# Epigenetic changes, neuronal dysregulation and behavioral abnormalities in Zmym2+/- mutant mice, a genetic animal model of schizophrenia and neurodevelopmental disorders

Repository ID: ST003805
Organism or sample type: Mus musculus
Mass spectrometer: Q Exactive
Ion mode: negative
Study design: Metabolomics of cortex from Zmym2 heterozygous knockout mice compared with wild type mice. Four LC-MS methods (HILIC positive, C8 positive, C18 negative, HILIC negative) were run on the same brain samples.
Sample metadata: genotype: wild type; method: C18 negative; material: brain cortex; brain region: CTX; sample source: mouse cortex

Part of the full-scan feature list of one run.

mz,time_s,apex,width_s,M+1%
391.288,901,3.5e5,9,-
145.052,902,4.4e5,1,-
133.052,902,3.7e5,2,-
110.008,902,1.4e6,3,-
118.927,902,6.9e5,15,-
136.891,903,1.8e6,1,-
107.036,903,1.5e6,1,-
150.970,903,8.1e5,8,-
131.036,903,5.2e5,1,-
161.913,903,9.6e5,11,-
138.970,903,9.5e5,11,-
135.895,903,6.9e5,3,6
226.986,903,5.6e5,46,-
236.971,903,3.4e5,41,-
110.007,903,1.4e6,2,-
83.025,904,1.9e6,1,-
131.036,904,1.5e6,1,-
145.052,904,1.3e6,2,-
130.041,904,6.5e5,2,-
92.025,904,6.1e5,2,-
157.052,904,5.8e5,2,-
90.009,904,5.0e5,1,-
172.062,904,4.7e5,2,-
118.041,904,4.4e5,2,-
120.057,904,3.6e5,2,-
134.036,904,3.6e5,3,-
116.025,904,3.3e5,2,-
121.052,905,4.9e5,2,-
133.999,905,1.9e6,8,-
150.991,905,1.1e6,15,-
115.004,905,7.4e5,17,6
149.988,905,7.1e5,11,-
377.272,905,5.7e5,9,-
132.056,905,4.5e5,2,-
163.062,905,3.6e5,2,-
122.036,905,3.6e5,2,-
186.078,905,3.2e5,2,-
107.036,905,1.1e6,1,-
134.894,906,1.9e6,2,-
161.913,906,9.8e5,2,-
134.895,907,1.8e6,2,-
150.991,907,9.8e5,2,-
161.913,908,1.1e6,2,-
107.036,908,1.9e6,1,-
131.036,908,6.0e5,1,-
145.052,908,5.9e5,1,-
110.008,909,1.4e6,1,-
145.052,909,3.5e5,1,-
161.913,910,1.2e6,2,-
107.036,911,1.5e6,1,-
131.036,911,8.5e5,1,-
149.989,911,6.8e5,11,-
145.052,911,5.7e5,1,-
133.052,911,3.7e5,1,-
130.041,911,3.3e5,1,-
83.025,911,6.5e5,1,-
117.929,912,2.5e6,2,-
107.036,912,1.1e6,1,-
133.999,912,2.0e6,9,-
110.007,912,1.6e6,2,-
213.078,912,4.6e5,1,-
149.976,912,4.2e5,2,-
150.012,912,3.9e5,4,-
150.991,913,1.2e6,5,-
161.913,913,1.6e6,4,-
110.007,913,1.7e6,2,-
134.895,913,1.6e6,1,-
96.960,913,7.5e5,21,-
212.075,914,2.7e6,2,-
110.007,914,1.9e6,4,-
305.248,915,3.6e5,2,22
146.011,915,1.9e6,22,-
114.934,915,1.5e6,39,-
83.025,916,5.3e5,2,-
133.052,916,4.1e5,2,-
131.036,917,9.6e5,2,-
224.971,917,6.6e5,52,-
130.041,917,5.0e5,2,-
162.913,917,4.2e5,24,-
136.891,917,2.1e6,1,-
210.991,917,1.3e6,43,-
135.894,917,8.1e5,3,-
115.921,917,2.8e6,13,10
190.965,917,1.5e6,29,6
150.970,917,9.2e5,11,-
138.970,917,8.8e5,25,-
132.900,917,3.6e5,3,-
132.868,918,4.6e5,28,-
117.929,919,2.6e6,1,-
83.025,919,3.4e5,1,-
212.075,920,1.6e6,1,-
131.036,920,1.1e6,1,-
83.025,920,7.4e5,1,-
145.052,920,6.7e5,1,-
90.009,920,5.5e5,1,-
133.052,920,4.7e5,2,-
130.041,920,4.5e5,2,-
121.052,920,3.7e5,1,-
92.025,920,3.6e5,2,-
157.052,920,3.2e5,1,-
133.999,920,1.9e6,6,-
149.989,920,8.0e5,3,-
331.264,921,1.1e6,3,23
109.000,921,3.1e5,6,-
212.075,921,2.0e6,2,-
146.011,922,2.1e6,6,-
107.036,922,1.1e6,1,-
83.025,922,4.3e5,1,-
145.052,922,3.5e5,3,-
146.966,923,2.1e6,1,-
172.991,923,1.5e6,34,-
149.988,923,9.2e5,18,-
150.970,923,8.7e5,13,-
118.927,923,7.2e5,30,-
819.550,923,6.0e5,3,-
131.036,924,1.2e6,1,-
107.036,924,9.2e5,2,-
130.041,924,5.8e5,2,-
157.052,924,4.4e5,2,-
149.977,924,4.1e5,2,-
212.075,925,2.0e6,2,11
149.999,925,7.4e5,9,-
149.975,927,4.3e5,2,-
107.036,927,2.0e6,1,-
131.036,927,8.5e5,1,-
145.052,927,3.9e5,1,-
83.025,927,3.4e5,1,-
149.988,928,1.1e6,4,-
109.000,928,3.6e5,3,-
115.921,928,2.4e6,2,10
133.999,929,2.1e6,5,-
109.001,929,3.5e5,5,-
140.986,929,3.3e5,10,-
110.008,930,1.9e6,2,-
107.036,930,3.0e6,1,-
212.075,930,2.4e6,1,-
131.036,930,1.1e6,1,-
90.009,930,7.5e5,1,-
145.052,930,6.6e5,1,-
83.025,930,6.3e5,1,-
133.052,930,3.9e5,2,-
130.041,930,3.8e5,1,-
157.052,930,3.3e5,1,-
282.251,930,8.9e5,5,12
149.989,932,1.1e6,9,-
146.966,932,1.6e6,4,-
110.007,933,2.6e6,2,-
150.011,933,5.9e5,2,-
149.984,933,5.1e5,1,-
198.991,933,3.6e5,30,-
107.036,933,6.6e5,2,-
212.075,933,2.5e6,1,8
149.975,933,4.7e5,2,-
146.011,933,2.9e6,8,-
131.036,934,3.5e5,1,-
133.999,935,2.3e6,5,-
136.891,935,1.3e6,10,-
149.988,935,1.2e6,12,-
109.000,935,4.0e5,6,-
212.075,936,1.8e6,1,-
131.036,936,6.6e5,1,-
107.036,936,1.8e6,1,-
133.999,936,1.7e6,1,-
149.982,936,3.8e5,3,-
117.929,938,2.0e6,2,-
212.075,938,1.4e6,2,-
131.036,938,9.6e5,2,-
130.041,938,3.6e5,2,-
283.137,938,5.5e5,3,16
212.075,939,1.9e6,2,-
136.891,940,1.9e6,3,-
79.957,940,5.0e5,23,-
131.036,940,3.7e5,1,-
135.894,940,8.0e5,7,-
149.976,941,4.0e5,1,-
149.988,942,1.1e6,4,-
136.891,942,2.8e6,2,-
110.007,942,2.5e6,9,-
131.036,942,2.2e6,1,-
107.044,942,1.4e6,2,-
145.052,942,1.4e6,1,-
133.052,942,7.9e5,2,-
172.062,942,7.0e5,2,-
90.009,942,6.8e5,1,-
130.041,942,6.7e5,3,-
83.025,942,6.7e5,2,-
121.052,942,4.1e5,2,-
132.057,942,3.4e5,3,-
325.184,943,4.2e5,17,-
109.000,943,3.9e5,12,-
212.075,943,2.7e6,1,-
117.929,943,2.1e6,1,-
79.957,944,5.1e5,11,-
110.007,944,2.8e6,2,-
131.036,944,1.2e6,1,-
90.009,944,4.9e5,1,-
146.966,944,1.1e6,22,-
187.973,944,7.0e5,39,-
243.899,944,5.5e5,29,-
109.001,944,4.0e5,8,-
117.928,946,2.9e6,6,-
161.913,946,2.9e6,15,-
110.007,946,2.7e6,3,-
212.075,946,2.0e6,1,-
107.036,946,8.7e5,2,-
135.894,946,1.5e6,1,-
117.929,948,2.9e6,3,-
149.988,948,1.6e6,10,-
99.926,948,3.3e5,17,-
212.075,948,2.1e6,1,-
149.984,949,3.5e5,3,-
212.075,949,2.8e6,1,-
149.975,949,6.2e5,2,-
107.036,950,2.5e6,1,-
135.894,950,2.5e6,4,-
149.989,950,1.5e6,5,-
109.001,950,4.7e5,7,-
107.044,950,3.7e5,1,-
83.025,950,3.3e5,1,-
90.009,950,3.3e5,1,-
149.967,950,3.3e5,2,-
212.075,950,2.7e6,1,-
150.006,951,4.3e5,2,-
161.913,952,2.8e6,3,-
212.075,952,1.4e6,1,-
109.001,952,5.1e5,6,-
149.977,953,7.4e5,3,-
106.041,954,2.5e6,1,7
149.974,954,6.5e5,1,-
107.036,954,4.1e5,2,-
117.929,954,2.9e6,2,-
135.971,954,4.5e5,7,-
126.970,954,3.9e5,17,-
137.892,955,1.3e6,5,-
152.986,955,4.6e5,92,-
150.044,955,4.5e5,3,-
188.986,955,1.1e6,21,-
158.975,955,4.1e5,37,-
99.926,955,3.9e5,4,-
149.988,956,2.4e6,11,-
149.989,956,2.3e6,6,-
162.970,956,2.1e6,31,-
146.976,956,8.4e5,30,-
118.927,956,6.8e5,20,-
109.000,956,6.1e5,6,-
134.975,956,4.6e5,18,-
150.013,957,7.4e5,3,-
212.075,958,2.0e6,1,-
79.957,958,4.5e5,3,-
140.986,958,4.4e5,29,-
350.125,958,3.9e5,4,-
161.913,958,2.4e6,2,-
182.977,958,4.2e5,8,-
110.007,959,2.9e6,3,-
149.989,959,1.9e6,1,-
137.892,959,1.7e6,5,-
188.966,959,5.0e5,27,-
417.169,959,3.5e5,3,-
267.152,959,9.6e5,4,-
212.075,959,1.8e6,2,-
107.036,959,8.9e5,2,-
149.986,960,1.1e6,3,-
118.927,960,6.0e5,3,-
134.975,960,5.9e5,22,-
222.991,960,5.5e5,25,-
149.969,960,5.2e5,2,-
365.073,960,5.2e5,4,-
202.965,960,4.2e5,11,-
220.976,960,2.3e6,17,-
146.966,960,6.7e5,5,-
134.889,960,4.5e5,3,-
485.271,960,4.4e5,2,48
299.108,960,3.7e5,2,-
149.966,961,4.0e5,2,-
150.021,961,4.1e5,3,-
90.009,961,4.0e5,8,-
149.981,962,7.5e5,4,-
150.011,962,7.1e5,2,-
150.006,962,6.8e5,2,-
109.008,962,6.0e5,33,-
85.999,962,5.4e5,14,-
212.075,962,2.2e6,1,-
149.976,962,1.1e6,3,-
152.001,962,4.0e5,11,-
137.892,962,2.5e6,3,-
299.159,962,4.3e5,2,-
141.923,962,6.4e5,20,-
136.898,962,4.8e5,3,-
134.888,962,4.7e5,2,-
109.999,962,4.0e5,11,-
140.986,962,3.5e5,4,-
819.549,963,4.1e5,3,60
118.004,964,1.9e6,23,-
85.999,964,6.6e5,3,-
122.996,964,3.9e5,12,-
124.004,964,5.7e5,24,-
145.999,964,3.4e5,16,-
205.000,964,1.1e6,21,-
173.994,964,4.7e5,10,-
198.005,965,8.6e5,17,-
249.970,965,3.3e5,12,-
150.004,965,1.0e6,12,-
110.001,965,5.6e5,26,-
149.946,965,4.7e5,7,-
149.989,965,2.8e6,2,-
106.041,965,2.5e6,2,-
147.014,965,6.0e5,12,-
105.960,965,5.7e5,18,-
121.004,965,3.5e5,18,-
149.976,966,8.9e5,2,-
138.890,966,8.5e5,19,-
85.999,966,8.4e5,15,-
94.004,966,7.7e5,15,-
129.970,966,5.5e5,20,-
109.001,966,5.5e5,8,-
137.983,966,4.4e5,6,-
148.999,966,3.3e5,17,-
149.988,966,2.9e6,9,-
150.241,966,4.8e5,20,-
149.749,966,4.5e5,8,-
149.999,966,2.6e6,3,-
123.003,966,1.2e6,22,-
107.008,966,8.6e5,15,-
161.994,966,6.5e5,18,-
97.988,966,4.2e5,15,-
170.010,966,1.6e6,12,-
126.970,966,6.8e5,5,-
136.898,966,6.5e5,3,-
134.900,966,5.8e5,18,-
149.967,966,5.6e5,2,-
134.899,966,5.2e5,16,-
111.008,966,4.0e5,30,-
140.986,966,3.3e5,2,-
309.152,966,3.2e5,8,-
397.077,967,1.0e6,7,29
150.014,967,1.3e6,3,-
161.913,968,2.4e6,6,-
149.973,969,5.3e5,2,-
150.044,969,5.1e5,5,-
150.021,969,3.9e5,5,-
174.005,969,3.4e5,11,-
212.075,970,2.3e6,1,-
149.749,971,3.8e5,10,-
90.009,971,5.1e5,1,-
109.000,972,5.1e5,6,-
106.041,973,1.4e6,2,-
137.891,973,2.2e6,1,-
149.978,973,7.4e5,2,-
149.973,973,7.3e5,1,-
136.898,973,4.2e5,5,-
80.965,974,6.9e5,8,-
134.889,974,4.9e5,9,-
115.921,975,3.0e6,14,14
149.988,975,2.2e6,6,-
412.095,975,4.1e5,5,-
134.890,975,3.8e5,7,-
137.892,976,2.5e6,8,-
149.988,976,2.4e6,6,-
150.012,976,1.4e6,3,-
149.977,976,1.0e6,1,-
149.981,976,7.5e5,4,-
114.949,976,5.1e5,9,-
107.996,976,3.9e5,8,-
249.919,976,2.0e6,14,-
159.939,976,1.5e6,18,-
100.933,976,1.4e6,18,-
80.965,976,8.0e5,6,-
125.929,976,7.1e5,22,-
161.940,976,6.1e5,11,-
109.000,976,5.3e5,8,-
107.036,976,4.6e5,2,-
136.898,976,4.3e5,5,-
116.934,976,4.1e5,2,-
156.944,977,8.3e5,18,-
160.937,977,4.4e5,5,-
116.924,977,3.8e5,4,-
159.919,977,3.3e5,3,-
99.926,977,7.6e5,17,-
116.932,977,4.4e5,9,-
149.988,978,1.8e6,7,-
116.924,979,3.2e5,3,-
161.913,979,2.6e6,5,-
107.036,980,1.5e6,2,-
131.036,980,7.4e5,1,-
83.025,980,5.3e5,2,-
90.009,980,3.8e5,3,-
115.921,980,2.4e6,9,-
132.868,980,5.7e5,16,-
116.924,980,4.2e5,2,-
109.000,980,3.9e5,3,-
212.075,980,2.7e6,1,-
116.932,980,4.1e5,10,-
150.012,982,6.3e5,2,-
132.900,983,2.5e6,2,-
138.970,983,2.3e6,5,-
190.965,983,1.8e6,11,-
118.927,983,1.4e6,18,-
321.173,983,1.3e6,5,-
323.168,983,6.0e5,11,-
116.933,983,4.7e5,7,-
